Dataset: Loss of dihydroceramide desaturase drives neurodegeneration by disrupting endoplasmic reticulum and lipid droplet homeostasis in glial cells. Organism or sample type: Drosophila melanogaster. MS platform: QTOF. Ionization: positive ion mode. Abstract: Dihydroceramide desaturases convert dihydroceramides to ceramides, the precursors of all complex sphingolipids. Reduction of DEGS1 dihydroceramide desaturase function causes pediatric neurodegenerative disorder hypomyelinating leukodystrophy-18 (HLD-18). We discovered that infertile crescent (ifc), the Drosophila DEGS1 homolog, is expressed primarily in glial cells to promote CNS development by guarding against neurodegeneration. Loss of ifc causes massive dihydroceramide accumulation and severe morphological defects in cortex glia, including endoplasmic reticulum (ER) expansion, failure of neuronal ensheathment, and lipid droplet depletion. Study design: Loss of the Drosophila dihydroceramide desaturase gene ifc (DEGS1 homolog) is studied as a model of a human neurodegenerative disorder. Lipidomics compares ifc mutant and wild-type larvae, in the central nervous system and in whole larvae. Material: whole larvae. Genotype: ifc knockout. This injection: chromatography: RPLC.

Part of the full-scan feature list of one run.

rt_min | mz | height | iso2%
21.13 | 607.566 | 1.7e3 | -
21.13 | 911.731 | 1.5e3 | -
21.14 | 772.273 | 2.3e3 | 60
21.18 | 814.672 | 1.4e3 | -
21.19 | 835.598 | 1.3e3 | -
21.27 | 788.894 | 6.7e3 | 24
21.27 | 907.259 | 1.5e3 | -
21.28 | 737.560 | 1.8e3 | -
21.28 | 906.258 | 1.3e3 | -
21.31 | 689.569 | 6.7e3 | -
21.31 | 754.691 | 2.1e3 | -
21.32 | 684.614 | 8.8e3 | 12
21.32 | 705.542 | 3.8e3 | 22
21.32 | 149.023 | 1.4e3 | -
21.33 | 768.707 | 2.8e3 | -
21.34 | 721.577 | 2.5e3 | -
21.34 | 786.700 | 1.9e3 | -
21.35 | 800.716 | 4.0e3 | 24
21.35 | 699.596 | 2.6e3 | -
21.39 | 766.690 | 1.3e3 | -
21.40 | 731.558 | 7.5e3 | 21
21.40 | 794.723 | 4.3e3 | 25
21.40 | 751.655 | 1.5e3 | -
21.41 | 781.711 | 1.9e3 | -
21.46 | 305.303 | 1.3e3 | -
21.50 | 807.726 | 1.5e3 | -
21.52 | 780.707 | 3.0e3 | -
21.56 | 757.574 | 6.4e3 | -
21.60 | 758.577 | 3.4e3 | 35
21.60 | 820.738 | 4.1e3 | -
21.60 | 806.722 | 2.7e3 | -
21.60 | 201.103 | 2.3e3 | -
21.63 | 123.090 | 2.2e3 | -
21.64 | 846.753 | 2.1e3 | -
21.64 | 783.589 | 3.3e3 | -
21.64 | 847.293 | 2.1e3 | 48
21.65 | 762.660 | 6.0e3 | 29
21.65 | 767.615 | 6.0e3 | -
21.65 | 846.292 | 2.3e3 | -
21.66 | 832.738 | 1.5e3 | -
21.67 | 784.592 | 2.0e3 | -
21.67 | 906.258 | 1.6e3 | -
21.67 | 847.756 | 1.3e3 | -
21.69 | 729.600 | 2.2e3 | -
21.71 | 724.645 | 2.4e3 | -
21.71 | 745.577 | 1.4e3 | -
21.74 | 725.648 | 1.3e3 | -
21.78 | 129.102 | 1.4e3 | -
21.84 | 981.278 | 1.6e3 | 55
21.84 | 980.277 | 1.5e3 | -
21.86 | 750.660 | 1.6e3 | -
21.93 | 733.574 | 4.5e3 | -
21.94 | 796.737 | 4.2e3 | -
21.95 | 734.577 | 2.2e3 | -
21.96 | 782.722 | 2.3e3 | -
21.97 | 779.687 | 2.3e3 | -
21.99 | 808.738 | 7.1e3 | 23
21.99 | 794.722 | 2.4e3 | -
21.99 | 780.698 | 2.1e3 | -
22.00 | 820.738 | 2.2e3 | -
22.02 | 835.757 | 4.0e3 | -
22.03 | 848.769 | 9.0e3 | 19
22.03 | 805.702 | 2.0e3 | -
22.03 | 806.713 | 1.9e3 | -
22.03 | 123.087 | 1.7e3 | -
22.05 | 834.754 | 5.3e3 | -
22.06 | 158.964 | 1.5e3 | -
22.07 | 790.691 | 8.8e3 | 29
22.07 | 920.311 | 2.6e3 | 82
22.07 | 861.773 | 1.3e3 | -
22.08 | 162.113 | 1.4e3 | -
22.08 | 795.647 | 7.8e3 | 17
22.08 | 874.785 | 3.2e3 | -
22.09 | 811.620 | 4.1e3 | 28
22.12 | 860.769 | 2.4e3 | -
22.13 | 274.156 | 1.3e3 | -
22.18 | 817.707 | 1.7e3 | -
22.20 | 726.661 | 1.5e3 | -
22.22 | 816.707 | 2.2e3 | -
22.22 | 123.087 | 2.0e3 | -
22.23 | 821.662 | 2.0e3 | -
22.23 | 363.231 | 3.2e3 | -
22.24 | 752.676 | 2.9e3 | 28
22.25 | 757.631 | 2.5e3 | -
22.26 | 773.608 | 1.4e3 | -
22.28 | 783.648 | 1.4e3 | -
22.30 | 778.692 | 1.7e3 | -
22.33 | 1055.297 | 1.8e3 | 71
22.33 | 1054.296 | 1.5e3 | -
22.35 | 261.131 | 1.3e3 | -
22.36 | 109.075 | 1.4e3 | -
22.38 | 305.303 | 1.4e3 | -
22.39 | 123.089 | 1.9e3 | -
22.39 | 875.696 | 1.4e3 | -
22.43 | 995.330 | 3.1e3 | 61
22.43 | 994.329 | 2.7e3 | -
22.43 | 870.741 | 1.3e3 | -
22.46 | 761.605 | 2.4e3 | -
22.47 | 745.631 | 5.2e3 | 22
22.47 | 810.753 | 2.4e3 | -
22.48 | 740.676 | 9.3e3 | 17
22.48 | 808.731 | 2.3e3 | -
22.49 | 824.769 | 4.2e3 | -
22.49 | 807.718 | 2.3e3 | -
22.49 | 796.733 | 1.3e3 | -
22.50 | 822.753 | 3.5e3 | -
22.51 | 521.448 | 1.3e3 | -
22.52 | 848.770 | 4.2e3 | -
22.52 | 833.733 | 3.1e3 | -
22.52 | 834.746 | 3.5e3 | -
22.55 | 874.785 | 2.0e3 | -
22.56 | 902.817 | 8.3e3 | 23
22.56 | 859.749 | 1.8e3 | -
22.57 | 888.801 | 5.8e3 | 20
22.57 | 860.759 | 1.9e3 | -
22.57 | 839.652 | 7.4e3 | 26
22.59 | 155.129 | 1.4e3 | -
22.60 | 845.738 | 3.1e3 | -
22.61 | 865.667 | 1.7e3 | -
22.61 | 928.831 | 1.4e3 | -
22.62 | 158.964 | 1.4e3 | -
22.62 | 844.738 | 4.0e3 | -
22.62 | 849.694 | 2.6e3 | -
22.64 | 216.923 | 1.7e3 | -
22.67 | 755.695 | 1.5e3 | -
22.68 | 1128.315 | 2.0e3 | 102
22.68 | 432.283 | 1.3e3 | -
22.70 | 754.692 | 2.5e3 | -
22.70 | 759.647 | 1.7e3 | -
22.71 | 1069.349 | 3.5e3 | 65
22.71 | 1068.348 | 3.2e3 | -
22.72 | 780.707 | 3.2e3 | 25
22.73 | 785.663 | 2.2e3 | -
22.74 | 966.849 | 1.3e3 | -
22.75 | 901.725 | 4.1e3 | -
22.76 | 896.770 | 5.8e3 | -
22.76 | 917.699 | 2.2e3 | 59
22.76 | 980.863 | 1.9e3 | -
22.77 | 135.003 | 1.3e3 | -
22.79 | 903.728 | 2.6e3 | -
22.79 | 982.863 | 1.3e3 | -
22.80 | 898.774 | 3.0e3 | -
22.81 | 806.722 | 2.4e3 | -
22.81 | 123.089 | 2.2e3 | -
22.86 | 811.678 | 1.9e3 | -
22.87 | 700.627 | 1.7e3 | -
22.87 | 872.769 | 1.4e3 | -
22.91 | 769.711 | 4.1e3 | -
22.91 | 789.636 | 1.8e3 | -
22.92 | 815.652 | 5.8e3 | 24
22.92 | 852.800 | 4.2e3 | -
22.92 | 836.763 | 1.9e3 | -
22.93 | 864.801 | 8.4e3 | -
22.93 | 773.663 | 4.0e3 | -
22.93 | 1143.367 | 3.5e3 | 62
22.93 | 850.785 | 3.5e3 | -
22.93 | 863.784 | 1.3e3 | -
22.94 | 768.707 | 8.0e3 | -
22.94 | 1142.367 | 3.0e3 | -
22.94 | 838.784 | 2.8e3 | -
22.94 | 861.765 | 2.3e3 | -
22.95 | 841.668 | 8.1e3 | 25
22.96 | 876.801 | 3.7e3 | -
22.96 | 862.777 | 2.8e3 | -
22.97 | 930.848 | 4.4e3 | 23
22.98 | 851.710 | 6.7e3 | 24
22.98 | 867.683 | 3.0e3 | -
22.98 | 916.832 | 2.8e3 | -
22.98 | 902.816 | 1.4e3 | -
22.99 | 1202.333 | 1.9e3 | -
23.00 | 1203.334 | 2.4e3 | -
23.05 | 913.794 | 1.6e3 | -
23.06 | 956.863 | 4.2e3 | 28
23.06 | 942.847 | 2.8e3 | -
23.06 | 982.878 | 2.8e3 | -
23.06 | 893.699 | 2.4e3 | 41
23.07 | 877.725 | 7.0e3 | -
23.08 | 903.740 | 4.5e3 | 26
23.08 | 788.682 | 1.8e3 | -
23.08 | 968.861 | 1.8e3 | -
23.08 | 928.827 | 1.3e3 | -
23.09 | 898.785 | 9.4e3 | -
23.09 | 919.714 | 1.9e3 | -
23.10 | 782.723 | 6.1e3 | 17
23.10 | 205.069 | 1.9e3 | -
23.11 | 261.131 | 1.3e3 | -
23.12 | 787.678 | 3.1e3 | -
23.12 | 1216.385 | 2.2e3 | -
23.14 | 1217.386 | 2.6e3 | 80
23.15 | 349.215 | 1.6e3 | -
23.16 | 813.694 | 2.7e3 | -
23.16 | 808.738 | 5.8e3 | -
23.16 | 926.801 | 2.2e3 | -
23.18 | 840.713 | 1.6e3 | -
23.20 | 834.754 | 3.6e3 | 28
23.21 | 1276.351 | 1.7e3 | -
23.21 | 549.416 | 1.3e3 | -
23.22 | 839.709 | 1.9e3 | -
23.29 | 801.694 | 5.3e3 | 20
23.29 | 866.816 | 4.2e3 | 23
23.29 | 843.684 | 3.5e3 | 31
23.29 | 817.667 | 1.8e3 | -
23.30 | 906.847 | 9.4e3 | -
23.30 | 880.831 | 5.8e3 | 20
23.30 | 1290.403 | 1.7e3 | -
23.30 | 892.832 | 6.1e3 | -
23.31 | 123.081 | 1.9e3 | -
23.32 | 918.847 | 7.0e3 | -
23.32 | 869.699 | 4.2e3 | 26
23.32 | 123.087 | 2.1e3 | -
23.32 | 889.795 | 1.6e3 | -
23.35 | 895.714 | 2.4e3 | 36
23.35 | 879.741 | 6.5e3 | 27
23.35 | 958.878 | 5.8e3 | 32
23.35 | 944.863 | 4.0e3 | -
23.35 | 915.811 | 1.5e3 | -
23.35 | 927.811 | 1.4e3 | -
23.35 | 522.597 | 1.3e3 | -
23.37 | 970.878 | 2.0e3 | -
23.37 | 432.286 | 1.5e3 | -
23.38 | 905.756 | 4.1e3 | 30
23.38 | 984.894 | 3.3e3 | 25
23.38 | 921.729 | 1.8e3 | -
23.39 | 92.012 | 1.4e3 | -
23.45 | 815.709 | 3.7e3 | -
23.45 | 831.684 | 1.5e3 | -
23.47 | 841.726 | 2.3e3 | -
23.47 | 490.337 | 1.7e3 | -
23.47 | 954.834 | 1.4e3 | -
23.50 | 836.769 | 5.9e3 | -
23.50 | 867.741 | 1.4e3 | -
23.50 | 862.785 | 3.2e3 | -
23.50 | 230.064 | 1.4e3 | -
23.60 | 114.091 | 1.5e3 | -
23.60 | 302.305 | 1.4e3 | -
23.61 | 908.863 | 9.0e3 | 20
23.61 | 829.725 | 6.1e3 | 19
23.61 | 894.848 | 6.1e3 | 29
23.61 | 855.741 | 5.3e3 | 22
23.61 | 845.699 | 2.1e3 | -
23.61 | 274.156 | 1.6e3 | -
23.61 | 891.816 | 1.5e3 | -
23.61 | 712.689 | 1.4e3 | -
23.62 | 934.879 | 8.0e3 | -
23.62 | 897.732 | 2.2e3 | -
23.62 | 388.265 | 1.6e3 | -
23.62 | 395.257 | 1.3e3 | -
23.63 | 960.895 | 8.0e3 | 31
23.63 | 881.757 | 6.3e3 | 25
23.63 | 920.863 | 5.2e3 | -
23.63 | 972.895 | 4.1e3 | -
23.63 | 923.747 | 2.2e3 | -
23.63 | 944.857 | 1.9e3 | -
23.63 | 871.718 | 1.5e3 | -
23.64 | 946.879 | 5.8e3 | -
23.64 | 907.772 | 5.6e3 | -
23.64 | 929.830 | 1.9e3 | -
23.64 | 917.828 | 1.3e3 | -
23.64 | 919.849 | 1.3e3 | -
23.65 | 986.910 | 5.7e3 | 31
23.65 | 959.882 | 1.6e3 | -
23.66 | 909.779 | 1.6e3 | -
23.66 | 109.075 | 1.5e3 | -
23.69 | 898.778 | 1.3e3 | -
23.71 | 59.060 | 1.3e3 | -
23.72 | 82.945 | 1.6e3 | -
23.73 | 843.740 | 2.1e3 | -
23.74 | 123.088 | 2.2e3 | -
23.74 | 838.785 | 8.1e3 | 20
23.74 | 864.800 | 3.6e3 | -
23.79 | 890.816 | 2.2e3 | -
23.81 | 228.200 | 1.5e3 | -
23.83 | 504.353 | 1.8e3 | -
23.88 | 432.284 | 1.4e3 | -
23.89 | 922.879 | 4.8e3 | 25
23.89 | 883.772 | 2.1e3 | -
23.89 | 936.894 | 7.1e3 | 23
23.89 | 962.910 | 4.1e3 | -
23.89 | 988.925 | 3.6e3 | -
23.89 | 857.756 | 3.5e3 | -
23.90 | 948.895 | 3.1e3 | -
23.90 | 909.787 | 2.7e3 | -
23.90 | 930.847 | 1.6e3 | -
23.90 | 990.933 | 1.3e3 | -
23.91 | 931.849 | 1.7e3 | -
23.92 | 974.910 | 3.3e3 | -
23.92 | 964.919 | 1.4e3 | -
23.92 | 639.658 | 1.3e3 | -
23.93 | 989.929 | 2.7e3 | -
23.96 | 97.064 | 1.3e3 | -
23.98 | 74.096 | 1.6e3 | -
23.98 | 344.233 | 1.5e3 | -
23.98 | 82.945 | 1.4e3 | -
23.98 | 556.442 | 1.4e3 | -
23.99 | 893.832 | 1.5e3 | -
24.00 | 239.150 | 1.3e3 | -
24.01 | 866.816 | 3.9e3 | -
24.02 | 228.200 | 1.3e3 | -
24.06 | 918.847 | 1.3e3 | -
24.06 | 652.670 | 1.3e3 | -
24.07 | 388.259 | 1.3e3 | -
24.13 | 964.926 | 7.0e3 | 28
24.13 | 950.910 | 4.6e3 | 25
24.14 | 885.788 | 3.8e3 | -
24.14 | 932.864 | 2.2e3 | -
24.15 | 906.847 | 6.0e3 | -
24.15 | 990.942 | 2.0e3 | -
24.15 | 736.542 | 1.4e3 | -
24.18 | 991.946 | 1.6e3 | -
24.20 | 806.794 | 1.6e3 | -
24.21 | 123.086 | 2.2e3 | -
24.23 | 473.266 | 1.3e3 | -
24.24 | 894.847 | 3.4e3 | -
24.28 | 920.863 | 1.6e3 | -
24.28 | 628.551 | 1.4e3 | -
24.31 | 276.196 | 1.5e3 | -
24.34 | 502.411 | 1.8e3 | -
24.35 | 96.068 | 1.4e3 | -
24.36 | 992.957 | 6.4e3 | 26
24.36 | 978.942 | 4.2e3 | 28
24.36 | 122.097 | 3.5e3 | -
24.36 | 913.818 | 2.7e3 | -
24.36 | 74.096 | 1.7e3 | -
24.37 | 572.487 | 1.5e3 | -
24.37 | 402.285 | 1.3e3 | -
24.37 | 415.213 | 1.3e3 | -
24.38 | 935.880 | 2.1e3 | -
24.40 | 934.878 | 2.1e3 | -
24.40 | 960.894 | 1.7e3 | -
24.44 | 834.826 | 2.0e3 | -
24.46 | 1006.972 | 1.4e3 | -
24.47 | 922.879 | 3.2e3 | -
24.47 | 369.352 | 2.3e3 | -
24.51 | 388.262 | 2.0e3 | -
24.52 | 123.089 | 1.9e3 | -
24.52 | 274.156 | 1.6e3 | -
24.52 | 138.128 | 1.5e3 | -
24.56 | 123.086 | 2.2e3 | -
24.56 | 420.320 | 2.2e3 | -
24.57 | 213.191 | 1.5e3 | -
24.57 | 432.285 | 1.5e3 | -
24.57 | 1020.988 | 1.5e3 | -
24.58 | 936.894 | 5.0e3 | -
24.60 | 962.910 | 1.5e3 | -
24.65 | 862.858 | 2.9e3 | -
24.67 | 950.910 | 2.4e3 | -
24.70 | 123.087 | 2.2e3 | -
24.72 | 543.454 | 1.7e3 | -
24.72 | 344.233 | 1.7e3 | -
24.72 | 362.254 | 1.3e3 | -
24.74 | 275.277 | 1.4e3 | -
24.80 | 964.926 | 2.5e3 | -
24.82 | 82.945 | 1.4e3 | -
24.86 | 344.231 | 1.5e3 | -
24.86 | 92.012 | 1.4e3 | -
24.88 | 890.889 | 4.4e3 | -
24.93 | 452.395 | 1.3e3 | -
24.95 | 540.535 | 1.4e3 | -
24.96 | 586.504 | 1.4e3 | -
24.99 | 540.447 | 1.5e3 | -
24.99 | 416.301 | 1.3e3 | -
25.01 | 93.037 | 1.3e3 | -
25.02 | 388.259 | 1.7e3 | -
25.02 | 432.287 | 1.6e3 | -
25.02 | 992.957 | 1.5e3 | -
25.11 | 275.278 | 1.3e3 | -
25.13 | 92.012 | 1.4e3 | -
25.13 | 476.313 | 1.4e3 | -
25.16 | 395.257 | 1.5e3 | -
25.19 | 97.065 | 1.4e3 | -
25.20 | 162.113 | 1.3e3 | -
25.21 | 275.277 | 1.4e3 | -
25.23 | 1020.988 | 1.4e3 | -
25.25 | 230.063 | 1.4e3 | -
25.29 | 93.037 | 1.3e3 | -
25.33 | 162.114 | 1.6e3 | -
25.36 | 94.040 | 1.3e3 | -
25.36 | 452.394 | 1.3e3 | -
25.42 | 344.232 | 1.4e3 | -
25.45 | 92.012 | 1.5e3 | -
25.45 | 628.551 | 1.3e3 | -
25.50 | 59.060 | 1.9e3 | -
25.63 | 517.427 | 1.3e3 | -
25.65 | 424.363 | 1.4e3 | -
25.65 | 93.037 | 1.5e3 | -
25.66 | 230.064 | 1.4e3 | -
25.68 | 123.088 | 2.5e3 | -
25.69 | 639.658 | 1.3e3 | -
25.74 | 90.977 | 1.6e3 | -
25.74 | 493.408 | 1.6e3 | -
25.77 | 118.086 | 1.7e3 | -
25.84 | 142.932 | 1.7e3 | -
25.98 | 572.487 | 1.3e3 | -
25.99 | 96.068 | 1.3e3 | -
26.01 | 556.442 | 1.3e3 | -
26.03 | 402.285 | 1.3e3 | -
26.04 | 93.037 | 1.4e3 | -
26.06 | 138.128 | 1.7e3 | -
26.08 | 520.337 | 1.3e3 | -
26.10 | 162.113 | 1.3e3 | -
